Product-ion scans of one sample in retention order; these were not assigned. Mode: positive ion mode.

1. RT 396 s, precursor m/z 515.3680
#mz,Abund (%)
233.1943,100.0
121.0666,66.8
277.2213,60.8
133.0879,43.6
165.0937,43.1
89.0609,39.2
147.0829,32.8
234.1977,18.2
278.2249,13.5
177.1172,12.2
209.1209,11.0
149.0983,10.2
163.1141,6.4
135.0827,6.0
122.0697,5.8
403.2404,5.8
166.0972,5.2
93.0710,5.1
119.0510,4.3
159.1195,4.2
119.0871,4.2
150.0704,3.8

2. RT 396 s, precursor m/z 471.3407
#mz,Abund (%)
233.1942,100.0
121.0665,94.6
165.0937,53.1
277.2212,51.2
89.0609,38.5
133.0879,37.7
147.0827,33.5
234.1974,18.6
209.1210,12.3
149.0983,11.0
278.2248,10.9
177.1173,10.7
122.0697,9.8
359.2130,9.6
93.0710,7.6
135.0829,6.9
166.0971,6.4
163.1145,6.1
150.0699,5.5
119.0509,5.0
119.0870,5.0
159.1194,4.6

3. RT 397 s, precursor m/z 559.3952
#mz,Abund (%)
233.1943,100.0
277.2213,77.2
133.0879,55.8
121.0665,48.4
89.0608,42.5
165.0938,37.3
147.0827,28.0
234.1978,18.1
177.1161,17.1
278.2250,16.2
149.0984,10.5
209.1211,10.3
163.1144,6.0
122.0699,4.8
135.0829,4.7
166.0971,4.4
447.2666,4.3
134.0914,4.2
87.0449,4.1
259.2109,4.0
321.2484,3.8
191.1099,3.8

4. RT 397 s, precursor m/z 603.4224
#mz,Abund (%)
233.1943,100.0
277.2213,86.1
133.0878,66.7
89.0610,47.0
121.0665,40.8
165.0938,33.2
147.0828,26.9
177.1156,21.9
278.2248,18.4
234.1975,18.1
209.1209,9.7
149.0982,9.5
259.2106,7.0
321.2485,6.2
163.1147,6.0
87.0452,5.1
135.0826,5.1
134.0914,5.1
166.0973,4.7
191.1099,4.5
321.1882,4.3
122.0700,4.0

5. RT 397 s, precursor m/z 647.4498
#mz,Abund (%)
233.1944,100.0
277.2214,96.6
133.0879,73.2
89.0609,50.9
165.0936,33.7
121.0665,32.6
147.0827,27.1
177.1152,26.3
278.2252,18.1
234.1979,17.2
149.0984,12.8
209.1209,8.9
259.2104,8.7
87.0453,7.9
321.2484,7.0
343.2014,6.8
134.0911,6.0
191.1096,6.0
365.2143,5.8
163.1145,5.7
581.3771,5.0
131.0723,5.0

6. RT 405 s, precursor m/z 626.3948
#mz,Abund (%)
626.3953,100.0
623.0322,48.6
624.0323,12.7
541.0081,4.4
477.9927,1.5

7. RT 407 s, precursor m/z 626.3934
#mz,Abund (%)
626.3955,100.0
623.0316,86.9
624.0343,26.1
541.0072,10.7
559.0142,4.0
622.0173,3.0
540.0111,2.9
133.0864,2.8
477.9871,2.7

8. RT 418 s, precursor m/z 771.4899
#mz,Abund (%)
771.4854,100.0
397.2697,4.7
344.2154,2.1
734.4737,1.9
398.2746,1.6
768.5357,1.3
301.1126,1.2
177.1136,1.1
113.0593,1.0
133.0869,0.9

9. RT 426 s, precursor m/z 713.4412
#mz,Abund (%)
713.4459,100.0
711.4318,68.3
417.2404,8.0
177.1101,6.2
711.3602,5.6

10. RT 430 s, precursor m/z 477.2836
#mz,Abund (%)
477.2840,100.0
165.0917,7.2
128.9518,6.7
155.0268,6.4
111.0034,4.3

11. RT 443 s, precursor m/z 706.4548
#mz,Abund (%)
706.4488,100.0
133.0857,16.0
177.1134,8.3
89.0570,5.8
581.3731,4.9
233.1899,4.3
277.2151,4.1

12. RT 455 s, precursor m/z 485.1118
#mz,Abund (%)
485.1138,100.0
375.1678,33.8
319.1090,28.5
263.0445,13.4
301.0552,9.6
431.2354,8.4
320.1138,6.9
223.0632,6.8
283.0475,6.0
128.9559,5.1
361.2407,5.0
227.0386,4.8
225.0583,4.6
209.0269,4.1
418.9010,3.9
281.0535,3.8
224.0640,3.4

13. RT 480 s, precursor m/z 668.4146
#mz,Abund (%)
668.4112,100.0
89.0588,7.4
177.1128,6.2
133.0842,3.8
144.0818,2.7

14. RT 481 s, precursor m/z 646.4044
#mz,Abund (%)
646.4038,100.0
89.0603,5.6
133.0850,4.1
177.1140,3.4
124.0816,3.1
131.0720,3.0

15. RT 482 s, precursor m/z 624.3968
#mz,Abund (%)
622.0363,100.0
540.0137,11.6
624.3926,4.5
477.9949,4.4
558.0259,3.3

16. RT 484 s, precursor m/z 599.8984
#mz,Abund (%)
140.0691,100.0
128.9539,69.8

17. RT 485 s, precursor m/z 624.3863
#mz,Abund (%)
622.0326,100.0
540.0093,12.1
477.9912,4.1

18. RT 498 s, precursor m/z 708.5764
#mz,Abund (%)
566.5505,100.0
567.5526,32.4
184.0722,30.2
340.3206,9.8
568.5529,9.2
185.0758,9.0
133.0845,8.3
548.5402,7.7
89.0586,6.9
166.0887,6.7
117.0886,6.1
322.3075,5.4
124.0820,4.7
157.1203,4.6
177.1111,4.6
146.0917,4.4
144.0765,4.1
87.0431,3.1
186.0789,3.1

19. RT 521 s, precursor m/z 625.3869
#mz,Abund (%)
622.0269,100.0
623.0317,24.9
540.0026,10.9
477.9871,4.3
558.0141,3.7
541.0063,3.6

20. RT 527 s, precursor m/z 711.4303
#mz,Abund (%)
711.4269,100.0
133.0856,19.5
144.0765,14.5
177.1117,11.7
89.0580,9.6
117.0903,9.3
233.1868,7.8
254.1420,6.7
166.0884,6.2
567.5620,5.9
331.1666,5.5
709.4651,4.8
87.0460,4.6
81.0311,4.6
188.1035,4.5
242.8493,4.5
187.0953,4.4
539.5202,4.4
287.1303,4.1
407.2048,3.9
215.1406,3.9
353.2276,3.7

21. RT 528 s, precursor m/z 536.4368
#mz,Abund (%)
282.2794,100.0
175.1485,51.0
444.3695,48.0
157.0993,47.5
211.1474,47.5
281.2921,47.0
95.0810,44.1
143.0844,42.6
185.1322,39.1

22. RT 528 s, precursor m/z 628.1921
#mz,Abund (%)
355.0683,100.0
223.0623,51.8
285.0091,35.7
299.0613,32.3
356.0681,32.3
281.0500,28.7
266.9985,23.5
225.0430,20.7
357.0672,20.7
371.0987,20.5
359.0277,17.7
341.0158,13.2
207.0310,12.4
224.0651,11.9
300.0611,8.8
372.1013,8.8
286.0093,7.6
73.0453,7.5
429.0872,7.4
625.3906,7.0
360.0289,6.1
149.0438,6.1

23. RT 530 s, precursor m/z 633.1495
#mz,Abund (%)
633.1469,100.0
357.0659,28.9
355.0687,17.1
225.0421,12.4
281.0499,11.4
300.0611,9.5
358.0687,8.2
223.0610,7.6
285.0085,7.6
301.0630,7.4
373.0995,7.2
356.0707,6.5
299.0555,6.1
287.0065,5.5
224.0623,5.1
343.0119,5.0
302.0617,4.7
267.0016,3.9
209.0314,3.7
207.0295,3.5
359.0198,3.4
73.0460,3.3

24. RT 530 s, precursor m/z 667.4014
#mz,Abund (%)
667.4019,100.0
177.1131,6.6
233.1864,5.6
133.0840,4.9
524.5158,4.8
333.1928,3.8
407.2019,3.6
614.5820,3.4

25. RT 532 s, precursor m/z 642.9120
#mz,Abund (%)
264.2668,100.0
184.8869,50.8
80.9477,35.1
407.2100,30.5
89.0533,26.7

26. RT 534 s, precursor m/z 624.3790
#mz,Abund (%)
622.0276,100.0
540.0049,12.2
477.9871,4.4
558.0180,3.2

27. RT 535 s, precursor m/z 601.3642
#mz,Abund (%)
601.3616,100.0
121.0640,5.8
233.1889,4.4
598.4417,3.3
184.8890,2.9
147.0759,2.0
333.1986,1.9

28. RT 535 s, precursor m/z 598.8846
#mz,Abund (%)
264.2699,100.0
265.2726,79.9
233.1902,37.0
133.0841,31.3
596.4318,28.5
277.2109,26.6
346.7824,26.6
363.1759,24.8

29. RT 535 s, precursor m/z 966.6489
#mz,Abund (%)
966.6467,100.0
622.6057,8.4
264.2674,6.1
255.2118,4.1
640.6221,4.1
620.6328,3.8
623.6143,3.4

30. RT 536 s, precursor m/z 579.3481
#mz,Abund (%)
579.3466,100.0
264.2635,4.9
233.1879,3.8
277.2152,3.4
523.2987,2.5
507.2893,2.2
80.9463,2.1

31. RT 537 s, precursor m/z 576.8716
#mz,Abund (%)
264.2666,100.0
277.2156,99.3
184.8884,83.9
242.8477,69.3
282.2765,67.1
175.1453,59.9

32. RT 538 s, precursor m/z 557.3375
#mz,Abund (%)
557.3347,100.0
184.8860,5.3
346.7831,3.7
149.0976,3.0

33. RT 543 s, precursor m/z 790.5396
#mz,Abund (%)
790.5424,100.0
607.6201,2.8
133.0856,1.6
284.2922,1.6
606.6135,1.6
188.1024,1.3
285.2975,1.3
117.0895,1.3
254.2079,1.2
608.6270,1.1
624.6418,1.1
80.9470,1.0
284.8133,0.9
619.4825,0.9
255.2111,0.9
537.3558,0.8

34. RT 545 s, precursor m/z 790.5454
#mz,Abund (%)
790.5402,100.0
607.6118,12.1
186.1215,8.2
117.0906,6.9
133.0840,5.5
302.3018,5.4
340.3512,5.0
625.6305,4.2
284.3008,4.1
606.6131,4.1
233.1743,3.7

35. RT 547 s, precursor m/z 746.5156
#mz,Abund (%)
746.5157,100.0
144.0756,2.9
254.2094,1.3
117.0879,1.2
166.0925,1.1

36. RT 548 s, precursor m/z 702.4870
#mz,Abund (%)
702.4908,100.0
184.0718,18.3
177.1116,1.1
117.0884,1.0
133.0838,1.0
449.2813,1.0
164.9225,1.0
307.2118,0.9

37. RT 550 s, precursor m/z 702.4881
#mz,Abund (%)
702.4906,100.0
184.0726,84.9
125.0010,7.4
461.2910,6.5
446.7105,5.9
175.1496,5.1
645.7370,4.8
699.9582,4.8

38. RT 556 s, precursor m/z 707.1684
#mz,Abund (%)
707.1667,100.0
184.0725,23.5
357.0666,13.3
538.5229,8.8
359.0234,4.8
185.0754,4.2
284.8112,4.2
360.0272,3.9
704.6097,3.8
358.0594,3.6
355.0684,3.6
342.7719,3.3
283.0522,2.6
356.0636,2.6
692.3770,2.6
184.8835,2.5

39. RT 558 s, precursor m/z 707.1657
#mz,Abund (%)
707.1658,100.0
357.0692,12.6
184.0710,9.3
223.0612,7.6
356.0703,6.5
355.0661,6.1
538.5144,4.6
224.0614,3.6
361.0279,3.4
282.0511,3.3
281.0484,3.0
358.0667,3.0
299.0613,2.8
360.0280,2.8
266.9968,2.7
301.0619,2.7
371.1001,2.6
432.0933,2.6
287.0059,2.6
431.0849,2.5
297.0901,2.2
225.0599,2.1

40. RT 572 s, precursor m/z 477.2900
#mz,Abund (%)
253.0404,100.0
309.1049,61.6
365.1650,33.6
254.0451,18.4
184.8881,12.9
147.1155,9.6
310.1102,7.2
91.0519,7.0
242.8461,6.8
366.1681,6.2
177.0108,4.2
255.0556,4.0
462.2670,3.8
461.2623,3.7
363.1654,3.6

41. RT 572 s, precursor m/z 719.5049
#mz,Abund (%)
719.5022,100.0
184.0709,14.4
264.2679,13.8
284.8107,7.0
587.5486,6.0
185.0791,5.7
499.2688,5.1

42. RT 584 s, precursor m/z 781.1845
#mz,Abund (%)
781.1842,100.0
357.0683,11.7
355.0703,9.8
356.0685,8.9
301.0544,5.4
223.0619,4.9
343.0153,4.4
281.0472,4.3
73.0449,4.0
299.0602,4.0
285.0070,3.7
431.0833,3.0
286.0080,2.9
372.1035,2.7
373.0974,2.6
225.0427,2.6
371.0954,2.5
360.0320,2.4
283.0445,2.4
282.0492,2.4
224.0643,2.3
430.0854,2.3

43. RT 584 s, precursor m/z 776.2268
#mz,Abund (%)
355.0679,100.0
223.0616,30.2
356.0683,27.8
299.0601,26.1
281.0494,23.9
359.0271,20.5
371.1010,20.0
357.0676,17.6
341.0154,15.1
285.0060,12.7
430.0836,11.1
429.0878,11.0
415.0320,7.9
372.1018,7.0
207.0300,6.9
266.9947,6.6
224.0639,6.5
360.0307,6.3
73.0465,6.1
297.0763,5.9
361.0215,5.6
225.0402,5.6

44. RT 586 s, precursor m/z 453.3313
#mz,Abund (%)
187.0353,100.0
450.2918,19.6
453.3346,11.5
184.8861,9.6
188.0402,7.3
451.2850,6.5

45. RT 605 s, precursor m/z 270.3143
#mz,Abund (%)
270.3123,100.0
186.2197,26.8
254.2449,8.3
102.1286,7.7
184.1999,4.5

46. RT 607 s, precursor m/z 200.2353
#mz,Abund (%)
200.2357,100.0
116.1432,24.7
91.0541,9.4
188.0383,7.0
198.1252,5.5

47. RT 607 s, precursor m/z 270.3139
#mz,Abund (%)
270.3124,100.0
186.2203,34.1
254.2447,7.4
184.2014,5.6

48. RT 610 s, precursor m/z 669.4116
#mz,Abund (%)
669.4145,100.0
226.9512,7.3
216.9208,4.8
667.4735,4.6
667.4284,4.4

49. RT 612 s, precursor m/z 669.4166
#mz,Abund (%)
669.4134,100.0
667.4857,43.8
80.9474,5.1
216.9184,4.9
282.2776,4.5
226.9522,4.3
264.2648,4.3

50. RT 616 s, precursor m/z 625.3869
#mz,Abund (%)
622.0244,100.0
623.0270,25.6
540.0020,13.4
625.3889,13.4
477.9848,5.1
558.0153,4.7
455.9826,3.3
393.9675,3.1

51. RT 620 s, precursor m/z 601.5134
#mz,Abund (%)
601.5131,100.0
319.2567,8.6
158.9611,6.4

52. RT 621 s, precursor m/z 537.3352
#mz,Abund (%)
537.3350,100.0
282.2792,10.9
499.2687,6.1
299.3080,6.0
318.7879,5.0
283.2747,3.6
343.2304,2.8

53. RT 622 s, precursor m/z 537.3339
#mz,Abund (%)
537.3355,100.0
282.2791,20.3
299.3010,7.0
283.2812,6.8
281.2863,4.3
363.7855,4.2
408.7662,3.4
444.3741,3.3
453.7749,2.8
206.8922,2.8
216.9181,2.7

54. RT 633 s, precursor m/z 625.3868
#mz,Abund (%)
622.0226,100.0
623.0274,25.0
625.3877,21.8
540.0009,14.2
477.9842,5.0
558.0143,4.1
393.9653,3.3

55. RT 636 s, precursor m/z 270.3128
#mz,Abund (%)
270.3130,100.0
186.2191,42.0
184.2058,6.9
254.2453,5.4
102.1257,3.7

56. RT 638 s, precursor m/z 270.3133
#mz,Abund (%)
270.3122,100.0
186.2196,35.8
254.2502,4.2
184.2012,4.2
187.2271,4.2
100.0736,3.1

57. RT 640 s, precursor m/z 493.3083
#mz,Abund (%)
493.3083,100.0
90.9760,4.1
218.9192,3.7
80.9470,3.5
491.2997,3.4
205.0488,3.3
437.1788,3.2

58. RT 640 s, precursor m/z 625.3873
#mz,Abund (%)
622.0228,100.0
623.0255,24.0
625.3857,21.7
540.0007,9.7
477.9829,5.3
558.0105,5.0
331.9469,3.7

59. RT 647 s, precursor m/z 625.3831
#mz,Abund (%)
622.0214,100.0
623.0240,31.6
625.3813,30.6
540.0002,17.1
477.9802,5.1
541.0026,3.4
455.9828,3.2
558.0146,3.2

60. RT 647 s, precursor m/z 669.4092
#mz,Abund (%)
669.4082,100.0
216.9202,6.7
226.9464,5.5
208.8861,4.5
90.9736,4.3
667.3886,3.6

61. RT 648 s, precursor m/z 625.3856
#mz,Abund (%)
622.0209,100.0
623.0235,23.8
625.3839,23.0
539.9987,12.1
477.9848,4.4

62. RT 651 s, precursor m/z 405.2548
#mz,Abund (%)
405.2560,100.0
293.1315,7.8
345.2338,6.8
80.9452,6.5
90.9767,4.8

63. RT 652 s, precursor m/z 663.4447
#mz,Abund (%)
495.2598,100.0
551.3226,64.6
496.2641,47.5
607.3817,39.2
552.3246,29.4
439.1975,28.3
608.3887,19.9
663.4495,15.2
440.1983,8.1
553.3310,7.6
497.2616,6.2
607.4669,5.0
609.3884,5.0
383.1386,4.4
608.4614,4.4
325.2056,4.4
363.1661,3.4
64.9765,3.2
158.9614,3.1
554.3493,3.1
80.9467,3.0

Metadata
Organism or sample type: Homo sapiens
Mass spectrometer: maXis
Preparation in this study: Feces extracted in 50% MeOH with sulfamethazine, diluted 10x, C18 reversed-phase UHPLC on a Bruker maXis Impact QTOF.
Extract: 50% methanol
Clinical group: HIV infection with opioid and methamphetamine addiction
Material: feces
Method: C18 RP-UHPLC, Bruker maXis Impact
Treatment: no buffer
Project: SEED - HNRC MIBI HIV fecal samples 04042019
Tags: CMI, SEED, HIV, fecal, Human
